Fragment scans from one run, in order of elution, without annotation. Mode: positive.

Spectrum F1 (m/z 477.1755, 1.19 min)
[102.057, 7]  [169.057, 9]  [204.085, 18]  [220.114, 9]  [242.103, 16]  [258.066, 44]  [259.077, 9]  [260.061, 9]  [276.072, 71]  [277.214, 8]
[353.178, 7]  [465.731, 8]  [475.223, 13]  [477.171, 100]

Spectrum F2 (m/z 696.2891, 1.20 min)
[240.054, 6]  [256.034, 5]  [258.066, 29]  [276.074, 45]  [294.089, 8]  [316.069, 6]  [347.098, 7]  [388.109, 6]  [411.015, 5]  [453.945, 6]
[459.162, 10]  [477.175, 100]  [478.178, 38]  [479.187, 9]

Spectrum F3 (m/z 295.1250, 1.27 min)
[102.053, 9]  [116.005, 8]  [120.079, 100]  [129.068, 9]  [130.047, 9]  [148.071, 16]  [154.048, 8]  [157.072, 9]  [201.121, 8]  [214.046, 9]
[221.114, 13]  [225.017, 10]  [293.149, 8]  [295.126, 69]

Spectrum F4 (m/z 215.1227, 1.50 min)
[114.056, 31]  [163.052, 61]  [167.041, 42]  [167.918, 42]  [168.064, 69]  [170.078, 39]  [186.105, 100]  [197.081, 36]  [198.074, 47]  [199.103, 46]
[205.039, 36]

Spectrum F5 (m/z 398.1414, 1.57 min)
[142.081, 8]  [147.057, 13]  [213.130, 7]  [219.152, 7]  [232.124, 7]  [267.101, 8]  [268.078, 100]  [269.078, 13]  [270.074, 10]  [316.123, 9]
[329.207, 7]  [380.127, 23]  [382.121, 9]  [396.119, 9]

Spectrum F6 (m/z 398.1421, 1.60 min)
[147.055, 38]  [158.091, 9]  [159.019, 9]  [170.094, 9]  [177.065, 10]  [194.077, 9]  [229.113, 9]  [244.137, 9]  [248.113, 11]  [268.079, 100]
[269.083, 11]  [352.098, 10]  [380.127, 11]  [381.141, 12]

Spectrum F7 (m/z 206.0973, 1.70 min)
[110.069, 3]  [118.064, 21]  [132.076, 4]  [142.066, 4]  [143.071, 9]  [144.077, 8]  [145.083, 3]  [146.059, 32]  [159.090, 8]  [170.059, 5]
[170.978, 4]  [188.042, 4]  [188.069, 100]  [189.077, 8]

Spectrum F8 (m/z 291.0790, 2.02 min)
[119.050, 8]  [152.059, 6]  [159.074, 19]  [177.031, 6]  [189.126, 10]  [206.086, 6]  [209.085, 10]  [231.055, 6]  [231.085, 11]  [243.136, 8]
[255.108, 7]  [273.132, 8]  [289.090, 100]  [291.081, 72]

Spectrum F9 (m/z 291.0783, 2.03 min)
[110.072, 4]  [115.005, 4]  [132.101, 9]  [156.075, 3]  [159.074, 9]  [175.127, 3]  [177.042, 4]  [195.057, 3]  [211.107, 3]  [231.085, 13]
[245.130, 4]  [249.045, 11]  [289.088, 100]  [291.081, 55]

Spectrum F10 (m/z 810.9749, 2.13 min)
[126.054, 19]  [128.068, 33]  [138.053, 52]  [168.065, 19]  [170.079, 68]  [188.089, 100]  [204.085, 19]  [218.066, 15]  [405.149, 14]  [421.143, 15]
[423.159, 16]  [608.226, 42]  [609.231, 14]  [810.983, 11]

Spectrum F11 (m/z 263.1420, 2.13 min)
[84.080, 74]  [87.032, 52]  [120.078, 77]  [121.081, 88]  [130.085, 61]  [150.055, 56]  [178.023, 52]  [192.061, 52]  [216.164, 74]  [217.144, 56]
[234.018, 52]  [244.123, 100]  [255.100, 57]  [260.086, 54]

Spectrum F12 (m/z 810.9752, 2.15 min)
[126.053, 13]  [128.069, 19]  [138.053, 35]  [168.064, 22]  [170.079, 54]  [188.091, 100]  [189.095, 10]  [204.086, 15]  [218.064, 11]  [405.147, 13]
[421.147, 16]  [423.156, 14]  [608.233, 54]  [609.236, 14]

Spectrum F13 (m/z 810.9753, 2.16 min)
[126.055, 14]  [128.070, 20]  [138.054, 44]  [168.063, 23]  [170.081, 65]  [188.091, 100]  [189.093, 13]  [204.086, 11]  [218.065, 19]  [405.151, 10]
[421.144, 18]  [423.164, 10]  [608.230, 62]  [609.237, 15]

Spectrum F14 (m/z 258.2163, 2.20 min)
[86.095, 75]  [103.120, 25]  [118.084, 10]  [128.105, 39]  [129.105, 12]  [170.060, 9]  [215.148, 10]  [219.125, 11]  [225.093, 9]  [240.158, 15]
[240.209, 16]  [241.114, 10]  [245.773, 10]  [258.216, 100]

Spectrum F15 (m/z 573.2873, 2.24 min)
[171.113, 9]  [187.070, 13]  [217.119, 8]  [244.091, 13]  [245.111, 11]  [295.167, 11]  [327.130, 14]  [345.139, 10]  [357.173, 8]  [373.168, 9]
[458.220, 37]  [459.226, 10]  [557.275, 8]  [573.286, 100]

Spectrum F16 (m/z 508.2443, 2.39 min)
[127.084, 95]  [136.072, 100]  [153.072, 90]  [159.077, 91]  [166.052, 69]  [180.102, 69]  [181.061, 81]  [215.135, 97]  [263.146, 95]  [285.119, 76]
[391.198, 95]  [446.727, 76]  [456.102, 72]  [506.270, 71]

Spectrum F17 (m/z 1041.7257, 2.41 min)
[128.070, 12]  [138.051, 12]  [146.082, 14]  [150.053, 26]  [168.064, 14]  [170.079, 37]  [186.075, 14]  [188.089, 100]  [218.064, 20]  [405.151, 15]
[421.148, 12]  [608.238, 26]  [609.230, 12]  [651.240, 12]

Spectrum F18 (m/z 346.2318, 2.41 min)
[89.059, 29]  [133.085, 35]  [134.088, 4]  [177.111, 16]  [178.114, 2]  [221.137, 5]  [239.147, 3]  [283.173, 3]  [327.200, 100]  [328.203, 25]
[329.205, 5]  [344.227, 7]

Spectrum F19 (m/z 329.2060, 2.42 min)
[87.043, 3]  [89.059, 96]  [90.062, 7]  [107.070, 2]  [133.085, 95]  [134.088, 10]  [177.111, 42]  [178.115, 6]  [221.137, 8]  [239.148, 7]
[283.174, 7]  [327.200, 100]  [329.207, 4]

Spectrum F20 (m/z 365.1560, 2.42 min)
[86.096, 3]  [120.079, 2]  [189.042, 2]  [210.042, 2]  [217.113, 2]  [253.119, 2]  [261.161, 2]  [305.154, 7]  [306.160, 3]  [321.126, 2]
[347.166, 2]  [363.098, 2]  [363.161, 75]  [365.156, 100]

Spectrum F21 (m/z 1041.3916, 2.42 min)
[138.053, 19]  [146.082, 14]  [150.053, 13]  [168.063, 12]  [170.079, 71]  [188.092, 100]  [200.054, 13]  [210.075, 26]  [218.066, 23]  [405.142, 15]
[421.147, 14]  [423.159, 17]  [650.244, 24]  [1041.403, 15]

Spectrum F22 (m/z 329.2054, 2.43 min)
[89.059, 93]  [90.062, 6]  [133.085, 100]  [134.088, 12]  [177.111, 42]  [178.115, 5]  [195.122, 2]  [221.137, 9]  [239.147, 7]  [283.174, 10]
[284.178, 2]  [327.200, 99]  [329.206, 5]

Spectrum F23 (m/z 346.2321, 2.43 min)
[89.059, 38]  [90.062, 3]  [133.085, 40]  [134.089, 4]  [177.111, 18]  [178.114, 2]  [183.077, 3]  [221.138, 4]  [239.148, 3]  [283.175, 4]
[327.200, 100]  [328.204, 30]  [329.206, 4]  [344.226, 6]

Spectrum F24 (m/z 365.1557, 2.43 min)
[305.156, 15]  [306.159, 2]  [363.162, 100]  [365.159, 17]

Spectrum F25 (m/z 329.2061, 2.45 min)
[87.043, 2]  [89.059, 97]  [90.062, 7]  [133.085, 100]  [134.088, 11]  [177.111, 42]  [178.114, 6]  [195.121, 3]  [221.137, 10]  [239.149, 7]
[283.174, 10]  [284.178, 3]  [327.200, 98]  [329.206, 4]

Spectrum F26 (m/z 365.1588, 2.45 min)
[305.156, 12]  [306.159, 2]  [363.161, 100]  [365.162, 8]

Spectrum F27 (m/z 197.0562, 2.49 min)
[112.085, 3]  [120.082, 3]  [126.042, 3]  [139.049, 4]  [142.037, 3]  [145.016, 3]  [146.045, 9]  [148.054, 6]  [152.112, 6]  [155.047, 6]
[163.030, 3]  [167.075, 3]  [168.054, 20]  [197.056, 100]

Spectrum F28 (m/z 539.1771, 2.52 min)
[131.840, 7]  [204.105, 7]  [215.135, 6]  [235.111, 6]  [243.136, 9]  [326.144, 7]  [338.140, 7]  [377.145, 10]  [419.224, 18]  [493.243, 9]
[521.227, 6]  [523.192, 7]  [537.205, 7]  [539.172, 100]

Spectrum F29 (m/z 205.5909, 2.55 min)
[126.045, 13]  [139.051, 34]  [140.057, 5]  [145.015, 30]  [146.019, 6]  [161.064, 80]  [163.026, 19]  [171.029, 4]  [175.079, 4]  [183.076, 100]
[184.078, 6]  [189.042, 14]  [190.047, 5]  [194.092, 5]

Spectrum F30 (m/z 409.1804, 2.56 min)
[349.182, 13]  [407.187, 100]  [409.183, 46]

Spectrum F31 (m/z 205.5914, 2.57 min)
[100.992, 5]  [117.037, 7]  [126.042, 15]  [139.053, 15]  [145.017, 35]  [148.056, 6]  [161.065, 44]  [163.027, 18]  [183.076, 100]  [184.076, 10]
[188.110, 6]  [189.045, 27]  [190.041, 4]  [196.083, 8]

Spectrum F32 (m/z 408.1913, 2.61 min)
[349.183, 51]  [350.186, 6]  [408.191, 100]

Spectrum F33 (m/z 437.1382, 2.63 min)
[84.077, 2]  [120.080, 5]  [129.100, 2]  [133.084, 2]  [189.040, 3]  [191.090, 2]  [203.057, 2]  [207.049, 2]  [277.094, 3]  [335.094, 2]
[352.714, 2]  [379.127, 6]  [435.223, 21]  [437.140, 100]

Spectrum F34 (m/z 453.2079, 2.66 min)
[89.059, 1]  [120.083, 1]  [153.106, 1]  [187.103, 1]  [215.139, 1]  [217.095, 1]  [239.143, 1]  [310.178, 1]  [415.231, 1]  [417.169, 1]
[432.218, 1]  [450.233, 1]  [451.210, 6]  [453.210, 100]

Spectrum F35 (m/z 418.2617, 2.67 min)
[89.059, 97]  [90.062, 22]  [133.085, 97]  [134.088, 35]  [135.090, 5]  [177.111, 43]  [178.114, 25]  [221.137, 9]  [222.141, 10]  [328.202, 5]
[372.231, 7]  [415.252, 12]  [416.256, 100]  [418.260, 4]

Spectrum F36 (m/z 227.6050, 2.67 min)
[124.990, 5]  [139.051, 11]  [145.017, 25]  [148.052, 4]  [161.065, 38]  [163.028, 20]  [174.074, 6]  [183.077, 33]  [187.028, 6]  [189.042, 32]
[205.090, 100]  [207.052, 32]  [207.098, 4]  [225.068, 6]

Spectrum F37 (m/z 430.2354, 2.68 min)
[89.059, 26]  [103.038, 4]  [133.085, 32]  [177.111, 19]  [221.137, 7]  [265.164, 3]  [309.190, 2]  [327.201, 3]  [371.226, 4]  [415.253, 100]
[416.256, 13]

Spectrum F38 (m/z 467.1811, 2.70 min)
[189.041, 6]  [207.052, 4]  [233.072, 4]  [247.089, 2]  [251.077, 3]  [277.090, 3]  [337.093, 2]  [349.180, 4]  [365.149, 3]  [407.188, 9]
[408.187, 2]  [410.183, 2]  [465.191, 51]  [467.183, 100]

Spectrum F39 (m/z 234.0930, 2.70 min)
[138.033, 7]  [139.052, 7]  [147.038, 4]  [148.055, 4]  [152.059, 8]  [160.045, 5]  [161.064, 11]  [168.055, 4]  [174.069, 4]  [183.079, 12]
[184.080, 4]  [190.064, 4]  [205.090, 15]  [234.094, 100]

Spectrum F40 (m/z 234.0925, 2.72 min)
[126.043, 5]  [139.050, 9]  [146.039, 5]  [152.058, 4]  [159.051, 6]  [161.064, 9]  [168.054, 6]  [174.069, 7]  [181.063, 7]  [183.077, 13]
[205.089, 11]  [207.054, 7]  [213.094, 4]  [234.093, 100]

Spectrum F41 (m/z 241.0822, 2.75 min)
[103.038, 13]  [126.044, 9]  [139.057, 9]  [146.039, 14]  [159.047, 21]  [161.064, 17]  [168.053, 17]  [181.062, 16]  [183.075, 14]  [190.067, 12]
[203.076, 20]  [212.076, 27]  [218.086, 18]  [241.081, 100]

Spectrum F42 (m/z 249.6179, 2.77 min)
[139.050, 9]  [145.016, 35]  [161.063, 39]  [163.028, 12]  [171.028, 7]  [174.071, 15]  [183.078, 24]  [189.042, 37]  [196.091, 6]  [205.090, 32]
[207.054, 43]  [227.104, 100]  [228.106, 13]  [233.069, 57]

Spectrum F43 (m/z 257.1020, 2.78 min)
[89.058, 10]  [138.030, 11]  [147.038, 26]  [158.972, 7]  [159.047, 7]  [160.045, 32]  [161.043, 10]  [179.000, 14]  [182.057, 23]  [204.073, 10]
[234.092, 7]  [235.094, 14]  [240.195, 23]  [257.103, 100]

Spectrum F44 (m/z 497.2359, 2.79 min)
[437.235, 10]  [438.241, 3]  [495.241, 100]  [497.238, 26]

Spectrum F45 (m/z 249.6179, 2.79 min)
[89.058, 18]  [139.051, 13]  [145.015, 39]  [152.058, 8]  [161.066, 46]  [163.027, 44]  [183.076, 28]  [189.043, 49]  [196.086, 11]  [205.091, 45]
[207.052, 37]  [225.063, 10]  [227.103, 100]  [233.069, 68]

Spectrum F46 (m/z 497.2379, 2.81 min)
[437.235, 12]  [438.238, 2]  [495.241, 100]  [497.241, 8]

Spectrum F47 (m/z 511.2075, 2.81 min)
[393.206, 4]  [451.213, 12]  [452.218, 3]  [509.220, 100]  [511.210, 44]

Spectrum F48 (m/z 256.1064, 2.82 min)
[139.051, 6]  [146.045, 4]  [152.060, 5]  [159.046, 6]  [161.064, 10]  [168.051, 6]  [174.073, 5]  [181.062, 8]  [183.081, 12]  [205.091, 6]
[225.087, 9]  [227.105, 17]  [251.077, 5]  [256.106, 100]

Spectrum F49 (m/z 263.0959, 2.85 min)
[131.062, 10]  [137.036, 9]  [146.042, 12]  [181.062, 21]  [189.044, 7]  [203.072, 18]  [212.082, 11]  [219.083, 10]  [225.087, 20]  [233.078, 9]
[234.095, 16]  [240.093, 14]  [240.134, 8]  [263.096, 100]

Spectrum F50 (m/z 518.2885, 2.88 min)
[87.043, 4]  [89.059, 44]  [103.038, 3]  [131.069, 2]  [133.085, 45]  [134.088, 2]  [177.111, 21]  [221.138, 8]  [265.164, 5]  [309.189, 4]
[353.216, 2]  [459.279, 3]  [503.306, 100]  [504.310, 15]

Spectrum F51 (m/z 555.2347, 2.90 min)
[89.058, 2]  [277.100, 3]  [437.237, 7]  [495.242, 14]  [496.244, 4]  [553.155, 3]  [553.247, 100]  [555.239, 83]

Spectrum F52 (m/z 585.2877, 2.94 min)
[84.046, 1]  [86.095, 1]  [188.116, 1]  [201.115, 1]  [215.137, 1]  [228.132, 1]  [229.153, 1]  [440.131, 1]  [528.603, 1]  [547.338, 1]
[582.253, 1]  [582.316, 1]  [583.277, 1]  [585.289, 100]

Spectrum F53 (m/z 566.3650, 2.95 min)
[87.043, 5]  [89.059, 43]  [133.085, 44]  [134.087, 3]  [177.111, 18]  [221.137, 5]  [265.163, 3]  [293.143, 3]  [309.189, 3]  [547.332, 71]
[548.336, 17]  [549.337, 4]  [564.359, 100]  [566.365, 7]

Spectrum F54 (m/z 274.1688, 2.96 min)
[80.053, 29]  [87.042, 9]  [89.058, 92]  [90.061, 7]  [102.066, 32]  [111.070, 7]  [124.081, 33]  [133.085, 100]  [146.091, 8]  [155.098, 22]
[156.081, 3]  [177.111, 38]  [178.112, 3]  [221.138, 5]

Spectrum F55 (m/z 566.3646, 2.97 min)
[87.043, 3]  [89.059, 36]  [131.069, 2]  [133.085, 39]  [134.088, 2]  [177.111, 17]  [221.137, 5]  [265.163, 3]  [309.189, 3]  [547.332, 68]
[548.335, 17]  [549.338, 4]  [564.359, 100]  [566.365, 6]

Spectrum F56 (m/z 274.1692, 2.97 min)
[80.034, 5]  [80.053, 9]  [89.058, 100]  [102.067, 12]  [111.071, 7]  [124.078, 27]  [133.084, 84]  [134.088, 14]  [155.097, 23]  [175.095, 7]
[177.109, 15]  [199.122, 8]  [221.140, 9]  [274.167, 14]

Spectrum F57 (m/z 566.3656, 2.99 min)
[87.043, 3]  [89.059, 33]  [133.085, 36]  [134.088, 2]  [177.111, 14]  [221.137, 4]  [265.163, 3]  [309.187, 2]  [547.332, 66]  [548.336, 17]
[549.338, 4]  [564.359, 100]  [566.365, 6]

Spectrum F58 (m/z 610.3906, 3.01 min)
[87.043, 4]  [89.059, 36]  [133.085, 36]  [134.088, 3]  [177.111, 13]  [221.137, 4]  [591.358, 45]  [592.360, 13]  [593.364, 3]  [608.385, 100]
[610.389, 7]

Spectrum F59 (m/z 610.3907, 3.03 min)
[87.043, 4]  [89.059, 34]  [131.068, 2]  [133.085, 37]  [134.089, 3]  [177.111, 14]  [221.136, 4]  [265.163, 2]  [309.188, 3]  [591.359, 50]
[592.362, 14]  [593.364, 3]  [608.386, 100]  [610.391, 7]

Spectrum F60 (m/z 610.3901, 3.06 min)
[87.043, 2]  [89.059, 26]  [133.085, 27]  [134.088, 2]  [177.111, 12]  [221.137, 4]  [265.163, 2]  [591.358, 43]  [592.362, 12]  [593.364, 3]
[608.385, 100]  [610.391, 7]

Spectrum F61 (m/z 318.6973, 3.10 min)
[80.054, 17]  [87.043, 5]  [89.059, 100]  [90.062, 4]  [102.067, 21]  [111.072, 5]  [124.079, 24]  [133.085, 90]  [134.088, 4]  [146.093, 12]
[155.098, 26]  [177.111, 39]  [199.124, 5]  [221.137, 9]

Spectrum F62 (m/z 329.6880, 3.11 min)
[89.059, 100]  [90.062, 3]  [122.063, 4]  [133.085, 45]  [144.076, 46]  [166.090, 42]  [167.093, 3]  [168.054, 3]  [177.111, 20]  [188.102, 24]
[210.115, 13]  [221.137, 8]  [232.130, 6]  [287.143, 4]

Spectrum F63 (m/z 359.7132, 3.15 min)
[89.058, 100]  [133.085, 62]  [144.077, 35]  [166.089, 58]  [177.111, 25]  [188.103, 39]  [210.115, 21]  [221.136, 11]  [232.129, 17]  [233.069, 9]
[277.097, 9]  [337.170, 8]  [351.201, 40]  [351.702, 11]

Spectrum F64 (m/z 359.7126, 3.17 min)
[89.059, 100]  [133.084, 59]  [144.076, 54]  [166.089, 55]  [177.109, 27]  [188.102, 44]  [189.043, 7]  [210.115, 29]  [221.138, 11]  [232.128, 11]
[337.168, 12]  [340.710, 8]  [351.200, 41]  [351.705, 12]

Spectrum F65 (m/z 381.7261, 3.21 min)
[89.059, 100]  [133.085, 85]  [144.076, 36]  [166.089, 52]  [177.111, 42]  [188.102, 44]  [210.115, 30]  [221.139, 15]  [232.129, 20]  [254.143, 13]
[362.222, 18]  [362.724, 18]  [373.212, 47]  [373.712, 10]

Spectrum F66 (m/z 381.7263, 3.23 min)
[89.059, 100]  [133.084, 78]  [144.076, 42]  [166.089, 44]  [177.111, 40]  [188.102, 42]  [210.115, 29]  [221.137, 13]  [232.128, 15]  [254.140, 10]
[362.221, 14]  [362.725, 16]  [373.214, 47]  [373.715, 13]

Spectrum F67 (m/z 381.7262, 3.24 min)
[89.059, 100]  [133.084, 80]  [144.077, 33]  [166.088, 34]  [177.110, 34]  [188.102, 34]  [210.116, 31]  [221.137, 15]  [232.130, 11]  [254.139, 9]
[362.224, 13]  [362.724, 12]  [373.213, 37]  [373.714, 11]

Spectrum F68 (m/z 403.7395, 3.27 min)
[89.059, 100]  [133.085, 86]  [144.076, 28]  [166.089, 41]  [177.111, 51]  [188.102, 42]  [210.115, 29]  [221.137, 27]  [232.128, 24]  [254.143, 18]
[384.234, 31]  [384.736, 17]  [395.226, 60]  [395.729, 20]

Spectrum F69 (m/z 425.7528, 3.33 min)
[89.059, 100]  [133.085, 83]  [144.076, 18]  [166.090, 32]  [177.111, 45]  [188.102, 24]  [210.115, 27]  [221.137, 18]  [232.130, 25]  [254.143, 17]
[406.250, 29]  [406.750, 16]  [417.241, 56]  [417.740, 16]

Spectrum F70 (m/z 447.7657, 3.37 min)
[89.059, 94]  [133.085, 100]  [144.075, 18]  [166.089, 32]  [177.111, 49]  [188.102, 35]  [210.114, 15]  [221.137, 30]  [232.129, 30]  [428.263, 34]
[428.766, 19]  [436.776, 18]  [439.253, 60]  [439.752, 29]

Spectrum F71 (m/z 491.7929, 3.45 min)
[89.059, 73]  [133.085, 100]  [166.089, 23]  [177.110, 47]  [188.103, 22]  [210.115, 18]  [232.128, 23]  [243.151, 18]  [472.289, 17]  [480.802, 25]
[481.304, 17]  [483.280, 45]  [483.783, 25]  [491.790, 22]

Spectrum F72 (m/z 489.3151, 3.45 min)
[89.058, 81]  [133.085, 100]  [144.076, 21]  [177.112, 38]  [188.102, 26]  [210.116, 22]  [221.139, 29]  [232.129, 16]  [254.141, 15]  [472.290, 24]
[480.804, 32]  [481.302, 21]  [483.280, 38]  [487.262, 31]

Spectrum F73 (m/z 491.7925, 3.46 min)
[89.059, 91]  [133.085, 100]  [144.076, 31]  [177.111, 45]  [188.102, 30]  [210.117, 22]  [221.139, 23]  [232.130, 22]  [472.291, 27]  [480.802, 27]
[481.303, 26]  [483.281, 68]  [483.778, 22]  [491.787, 27]

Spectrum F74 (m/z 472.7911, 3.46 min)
[80.053, 13]  [87.042, 14]  [89.059, 77]  [102.066, 10]  [124.079, 23]  [133.085, 100]  [134.089, 9]  [146.093, 14]  [155.099, 26]  [177.112, 59]
[199.124, 23]  [221.136, 15]  [243.148, 12]  [265.165, 9]

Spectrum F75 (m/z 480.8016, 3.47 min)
[87.042, 14]  [89.059, 92]  [103.037, 10]  [124.080, 11]  [133.084, 100]  [134.088, 12]  [155.098, 17]  [177.111, 71]  [188.102, 14]  [199.125, 27]
[221.137, 37]  [243.150, 17]  [265.165, 18]  [479.246, 10]

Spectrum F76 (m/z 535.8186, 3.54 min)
[89.059, 100]  [133.085, 91]  [144.076, 24]  [177.111, 61]  [188.103, 20]  [210.116, 24]  [221.136, 23]  [232.127, 19]  [254.142, 22]  [524.826, 25]
[525.328, 25]  [527.307, 66]  [527.810, 36]  [535.819, 36]

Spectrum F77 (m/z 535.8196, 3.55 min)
[89.058, 100]  [124.081, 15]  [133.085, 83]  [155.096, 17]  [177.111, 64]  [210.118, 15]  [221.137, 24]  [243.151, 15]  [276.155, 14]  [524.826, 19]
[527.306, 34]  [527.808, 20]  [528.305, 14]  [535.818, 34]

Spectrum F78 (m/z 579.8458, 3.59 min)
[89.058, 100]  [133.085, 87]  [166.090, 20]  [177.110, 44]  [193.048, 15]  [221.138, 21]  [254.141, 16]  [568.854, 40]  [569.357, 34]  [571.331, 35]
[571.828, 14]  [577.370, 30]  [577.870, 23]  [579.843, 61]

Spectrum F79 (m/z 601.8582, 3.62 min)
[89.059, 86]  [133.085, 76]  [144.077, 18]  [166.090, 16]  [177.111, 45]  [254.142, 24]  [590.870, 43]  [591.371, 21]  [591.861, 15]  [593.346, 45]
[593.850, 38]  [599.379, 44]  [599.885, 47]  [601.860, 100]

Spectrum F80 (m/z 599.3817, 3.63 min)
[89.059, 87]  [133.084, 100]  [177.111, 41]  [188.103, 13]  [210.118, 13]  [221.137, 18]  [232.129, 28]  [265.164, 18]  [582.359, 14]  [590.868, 68]
[591.369, 43]  [593.348, 57]  [593.841, 26]  [599.382, 79]

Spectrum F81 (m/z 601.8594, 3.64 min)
[89.059, 90]  [131.071, 10]  [133.085, 100]  [177.111, 41]  [221.137, 25]  [232.126, 13]  [590.867, 54]  [591.372, 26]  [591.877, 17]  [593.346, 65]
[593.845, 35]  [599.381, 48]  [599.888, 22]  [601.858, 88]

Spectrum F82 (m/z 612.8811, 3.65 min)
[87.042, 8]  [89.059, 90]  [133.085, 100]  [177.112, 60]  [188.101, 17]  [199.125, 12]  [221.138, 30]  [243.149, 7]  [265.165, 11]  [468.252, 8]
[604.372, 8]  [609.351, 9]  [611.329, 44]  [612.883, 30]

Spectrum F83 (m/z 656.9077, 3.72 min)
[89.059, 100]  [133.084, 92]  [134.089, 13]  [177.112, 48]  [199.131, 13]  [210.117, 18]  [221.134, 24]  [243.151, 11]  [295.694, 25]  [648.400, 14]
[653.388, 19]  [653.873, 12]  [655.352, 38]  [656.911, 31]

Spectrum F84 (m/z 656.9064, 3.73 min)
[87.043, 16]  [89.058, 61]  [133.084, 100]  [134.090, 10]  [166.090, 10]  [177.111, 64]  [199.125, 18]  [221.138, 26]  [252.167, 13]  [254.142, 12]
[265.165, 16]  [653.376, 14]  [655.353, 31]  [656.908, 29]

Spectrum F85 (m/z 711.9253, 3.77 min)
[89.059, 61]  [133.085, 47]  [144.076, 11]  [166.090, 14]  [177.112, 35]  [193.048, 15]  [221.136, 21]  [700.933, 24]  [701.438, 20]  [703.409, 11]
[703.916, 13]  [709.442, 80]  [709.952, 48]  [711.929, 100]

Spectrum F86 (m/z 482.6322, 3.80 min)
[80.054, 17]  [89.059, 97]  [102.066, 21]  [124.079, 39]  [133.084, 100]  [144.075, 25]  [146.095, 17]  [155.098, 46]  [166.088, 23]  [177.111, 40]
[188.101, 27]  [199.124, 18]  [221.136, 33]  [243.151, 17]

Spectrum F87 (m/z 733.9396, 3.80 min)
[89.060, 41]  [133.085, 61]  [166.054, 15]  [177.111, 18]  [199.127, 12]  [221.136, 15]  [296.198, 22]  [395.261, 18]  [491.210, 29]  [722.951, 30]
[725.420, 14]  [731.467, 62]  [731.968, 43]  [733.935, 100]

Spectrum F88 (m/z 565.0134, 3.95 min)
[80.053, 11]  [89.058, 59]  [102.068, 12]  [124.078, 19]  [133.086, 100]  [155.098, 36]  [177.112, 70]  [190.120, 15]  [199.124, 27]  [221.138, 30]
[232.122, 10]  [243.150, 14]  [563.258, 11]  [563.355, 13]

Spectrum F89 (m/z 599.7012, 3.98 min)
[80.053, 14]  [89.059, 64]  [102.068, 21]  [133.083, 100]  [144.076, 17]  [146.093, 16]  [155.095, 11]  [177.113, 38]  [199.124, 14]  [221.138, 26]
[232.130, 16]  [254.138, 15]  [265.165, 10]  [353.211, 10]

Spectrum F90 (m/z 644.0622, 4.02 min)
[89.059, 35]  [133.086, 100]  [146.093, 14]  [177.111, 55]  [178.119, 15]  [188.104, 24]  [199.125, 14]  [210.113, 13]  [221.139, 25]  [243.149, 12]
[276.178, 16]  [311.186, 12]  [512.669, 14]  [638.702, 13]

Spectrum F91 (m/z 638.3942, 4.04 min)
[89.059, 59]  [124.080, 16]  [126.099, 12]  [133.085, 100]  [146.094, 15]  [177.108, 52]  [199.124, 18]  [221.134, 14]  [265.166, 13]  [283.149, 12]
[295.687, 20]  [333.191, 14]  [387.952, 13]  [496.772, 13]

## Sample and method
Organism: Homo sapiens
Acquired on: maXis
Preparation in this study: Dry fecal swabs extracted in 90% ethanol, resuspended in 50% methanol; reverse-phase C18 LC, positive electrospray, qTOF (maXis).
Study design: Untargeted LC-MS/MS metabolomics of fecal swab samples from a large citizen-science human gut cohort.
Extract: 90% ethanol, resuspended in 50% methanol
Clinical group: unhealthy (not otherwise specified)
Material: feces
Data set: AmericanGut3K dataset
